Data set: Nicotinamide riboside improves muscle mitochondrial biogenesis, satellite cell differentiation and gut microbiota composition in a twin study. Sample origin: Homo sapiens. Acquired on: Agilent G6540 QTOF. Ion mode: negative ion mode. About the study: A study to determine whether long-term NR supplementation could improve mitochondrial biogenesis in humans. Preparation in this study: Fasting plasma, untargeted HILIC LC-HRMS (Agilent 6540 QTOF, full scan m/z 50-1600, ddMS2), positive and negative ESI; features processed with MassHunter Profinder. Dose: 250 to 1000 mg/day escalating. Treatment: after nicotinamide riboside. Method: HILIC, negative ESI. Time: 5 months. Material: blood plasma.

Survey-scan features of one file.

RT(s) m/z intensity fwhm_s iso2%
90 546.220 9.9e2 3 -
90 506.993 9.9e2 17 -
90 793.003 8.3e2 28 -
90 438.997 1.3e3 43 -
90 490.995 1.2e3 36 -
90 368.991 1.2e3 19 -
90 424.987 1.2e3 5 -
90 80.917 1.2e3 4 -
90 434.995 1.1e3 47 -
90 135.032 1.1e3 2 -
90 835.004 1.1e3 4 -
90 654.998 1.1e3 15 -
90 617.000 1.0e3 34 -
90 772.997 9.7e2 4 -
90 428.993 9.3e2 23 -
91 224.763 1.2e3 4 -
91 476.989 1.0e3 13 -
91 316.993 9.7e2 6 -
91 474.993 9.6e2 6 -
91 701.002 9.5e2 94 -
91 78.919 9.1e2 3 -
91 808.997 8.2e2 8 -
92 306.996 1.3e3 35 -
92 529.005 1.1e3 6 -
92 236.980 1.0e3 4 -
92 405.001 1.0e3 7 -
92 414.994 9.1e2 6 -
92 779.002 8.8e2 32 -
92 565.000 1.1e3 39 -
92 420.998 1.1e3 7 -
92 316.987 1.1e3 9 -
92 602.999 1.0e3 28 -
92 620.993 9.5e2 4 -
92 699.001 9.1e2 14 -
92 774.999 9.1e2 24 -
92 660.997 8.8e2 5 -
92 380.994 8.7e2 17 -
92 853.008 8.4e2 35 -
92 481.002 8.1e2 4 -
93 669.004 1.3e3 18 -
93 522.996 1.2e3 34 -
93 631.004 1.1e3 21 -
93 354.998 9.6e2 4 -
93 521.001 9.3e2 3 -
93 448.996 8.9e2 7 -
93 785.007 8.2e2 7 -
93 384.995 1.2e3 39 -
93 582.997 1.2e3 43 -
93 643.003 1.1e3 30 -
93 430.995 1.1e3 18 -
93 476.996 1.0e3 10 -
93 224.999 9.7e2 12 -
93 787.003 8.6e2 12 -
93 516.999 8.4e2 7 -
93 280.984 8.4e2 15 -
93 811.004 8.4e2 43 -
94 282.156 1.1e3 3 -
94 238.130 1.1e3 2 -
94 446.997 9.2e2 10 -
94 761.002 8.5e2 45 -
95 344.986 1.2e3 6 -
95 352.993 1.0e3 7 -
95 502.995 1.0e3 15 -
95 194.103 9.7e2 2 -
95 414.999 1.2e3 15 -
95 341.001 1.1e3 8 -
96 647.001 1.2e3 59 -
96 508.989 1.1e3 8 -
96 651.000 1.0e3 23 -
96 589.000 8.1e2 2 -
96 444.987 1.0e3 9 -
96 519.002 1.0e3 2 -
96 386.988 9.8e2 4 -
96 433.000 9.4e2 12 -
96 708.999 8.9e2 17 -
96 498.992 8.8e2 7 -
96 757.009 8.6e2 10 -
96 564.992 8.4e2 7 -
97 400.992 1.2e3 8 -
97 712.995 1.0e3 17 -
97 443.000 9.2e2 10 -
97 563.003 9.2e2 7 -
97 529.002 9.1e2 7 -
98 500.995 1.2e3 39 -
98 228.991 1.0e3 39 -
98 373.000 9.9e2 10 -
98 507.000 8.9e2 2 -
98 320.996 8.2e2 10 -
98 671.001 1.1e3 8 -
98 620.993 1.0e3 4 -
98 362.990 9.5e2 6 -
98 843.001 8.8e2 24 -
98 508.998 8.5e2 13 -
98 653.006 8.4e2 10 -
99 587.003 1.2e3 12 -
99 420.992 1.1e3 10 -
99 346.995 1.0e3 33 -
99 334.994 9.5e2 12 -
100 468.993 1.1e3 2 -
100 398.995 1.1e3 13 -
100 711.002 8.2e2 9 -
101 747.003 1.0e3 26 -
101 499.001 1.0e3 10 -
101 130.050 1.0e3 3 -
101 642.997 9.4e2 25 -
101 707.007 8.5e2 9 -
101 609.009 1.1e3 7 -
101 520.996 1.1e3 40 -
101 594.995 9.8e2 9 -
101 631.000 9.3e2 19 -
101 284.999 8.5e2 12 -
101 620.998 8.4e2 7 -
101 274.994 8.2e2 6 -
102 332.997 1.1e3 29 -
102 338.996 9.7e2 18 -
102 660.998 9.2e2 21 -
102 406.998 8.5e2 8 -
102 686.998 8.3e2 10 -
103 501.002 1.1e3 5 -
103 612.998 1.0e3 9 -
103 744.999 9.2e2 7 -
103 590.994 8.8e2 12 -
103 763.004 8.4e2 12 -
103 308.039 1.2e3 4 -
103 579.004 1.1e3 10 -
103 226.995 1.1e3 10 -
103 714.999 9.0e2 15 -
103 494.998 9.0e2 16 -
103 829.006 8.3e2 83 -
103 776.998 8.3e2 21 -
104 576.995 9.4e2 6 -
104 460.990 9.3e2 6 -
104 813.012 8.2e2 6 -
104 476.278 1.3e3 4 -
104 404.992 1.1e3 10 -
104 436.995 1.1e3 28 -
104 286.991 9.5e2 9 -
104 560.998 8.8e2 9 -
105 737.003 1.1e3 29 -
105 380.997 9.7e2 4 -
105 698.995 8.7e2 4 -
105 321.001 8.3e2 6 -
106 488.996 1.0e3 21 -
106 728.996 8.7e2 10 -
106 691.004 8.1e2 17 -
106 695.003 1.1e3 13 -
106 771.004 8.2e2 28 -
107 402.994 1.0e3 9 -
107 498.994 9.5e2 5 -
107 657.006 9.3e2 6 -
107 262.992 9.2e2 17 -
107 831.003 8.2e2 28 -
107 544.994 9.9e2 15 -
107 702.997 9.1e2 17 -
107 322.997 8.6e2 7 -
108 472.999 1.2e3 24 -
108 671.002 8.2e2 17 -
109 386.992 1.1e3 25 -
109 600.997 9.4e2 13 -
109 537.000 9.2e2 10 -
109 298.995 9.2e2 24 -
109 673.001 8.9e2 21 -
109 464.994 8.8e2 4 -
110 524.996 1.0e3 11 -
110 574.998 9.8e2 47 -
110 316.990 9.2e2 12 -
110 791.002 8.5e2 4 -
111 508.999 1.1e3 6 -
111 767.000 9.4e2 13 -
111 613.002 9.2e2 7 -
111 601.003 9.0e2 20 -
111 320.996 8.2e2 4 -
111 550.996 1.2e3 37 -
111 493.002 8.9e2 13 -
111 704.999 8.8e2 27 -
112 423.001 1.2e3 31 -
112 344.986 1.2e3 13 -
112 598.997 1.2e3 20 -
112 570.999 1.1e3 19 -
112 537.005 9.5e2 3 -
112 411.000 8.8e2 9 -
112 893.003 8.3e2 5 -
112 446.996 1.2e3 17 -
112 340.999 1.1e3 17 -
112 622.997 1.0e3 17 -
112 765.003 1.0e3 28 -
112 608.999 9.4e2 43 -
112 885.002 8.4e2 9 -
112 87.009 8.2e2 9 -
113 610.998 1.2e3 43 -
113 316.997 1.1e3 10 -
113 540.991 1.1e3 7 -
113 384.997 1.1e3 28 -
113 274.993 1.1e3 12 -
113 394.991 1.1e3 22 -
113 370.997 9.8e2 13 -
113 612.994 9.6e2 15 -
113 861.003 9.4e2 15 -
113 399.001 9.1e2 7 -
113 414.999 9.0e2 8 -
